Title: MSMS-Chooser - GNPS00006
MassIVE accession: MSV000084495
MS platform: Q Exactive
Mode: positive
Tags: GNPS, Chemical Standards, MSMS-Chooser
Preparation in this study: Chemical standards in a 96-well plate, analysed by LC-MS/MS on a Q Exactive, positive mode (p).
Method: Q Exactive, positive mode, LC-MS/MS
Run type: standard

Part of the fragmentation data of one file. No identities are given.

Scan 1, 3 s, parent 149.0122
56.966, 3; 62.983, 4; 65.039, 4; 84.960, 100; 93.071, 4; 102.971, 12; 105.070, 3; 105.963, 6; 107.086, 4; 120.981, 4; 121.029, 21; 121.101, 4

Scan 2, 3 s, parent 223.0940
66.952, 6; 76.987, 6; 84.960, 19; 163.074, 12; 176.834, 6; 178.994, 7; 193.853, 8; 200.983, 6; 218.060, 6; 223.094, 100

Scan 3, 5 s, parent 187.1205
56.966, 23; 70.066, 6; 74.086, 4; 84.960, 44; 90.868, 5; 93.897, 5; 102.971, 10; 120.981, 7; 145.052, 8; 147.058, 5; 147.814, 5; 156.991, 6; 159.033, 6; 160.076, 10; 169.966, 5; 173.020, 8; 175.002, 100; 176.001, 7; 176.939, 12; 176.981, 21; 187.121, 72

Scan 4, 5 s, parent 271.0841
50.017, 16; 57.071, 19; 73.091, 20; 84.960, 45; 116.903, 24; 123.042, 44; 125.022, 23; 130.975, 22; 166.038, 20; 186.222, 40; 216.873, 24; 256.080, 27; 260.933, 45; 271.084, 100

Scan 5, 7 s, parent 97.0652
55.019, 3; 55.055, 4; 55.935, 16; 55.946, 5; 56.943, 54; 67.055, 2; 69.034, 3; 69.071, 7; 71.941, 2; 72.938, 100; 79.055, 12; 90.948, 17; 97.065, 87

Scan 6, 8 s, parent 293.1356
67.004, 4; 123.117, 6; 143.094, 5; 166.103, 5; 235.094, 6; 236.753, 5; 238.991, 5; 293.136, 100

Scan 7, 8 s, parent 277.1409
54.987, 4; 87.057, 3; 193.859, 5; 262.929, 23; 277.141, 100

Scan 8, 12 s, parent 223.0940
54.959, 4; 55.952, 4; 74.880, 5; 80.083, 4; 80.086, 4; 84.960, 14; 92.994, 4; 126.128, 5; 149.090, 5; 163.073, 8; 202.254, 5; 205.084, 12; 209.046, 5; 223.094, 100

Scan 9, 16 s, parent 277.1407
68.023, 3; 86.065, 3; 142.822, 3; 262.929, 9; 277.141, 100
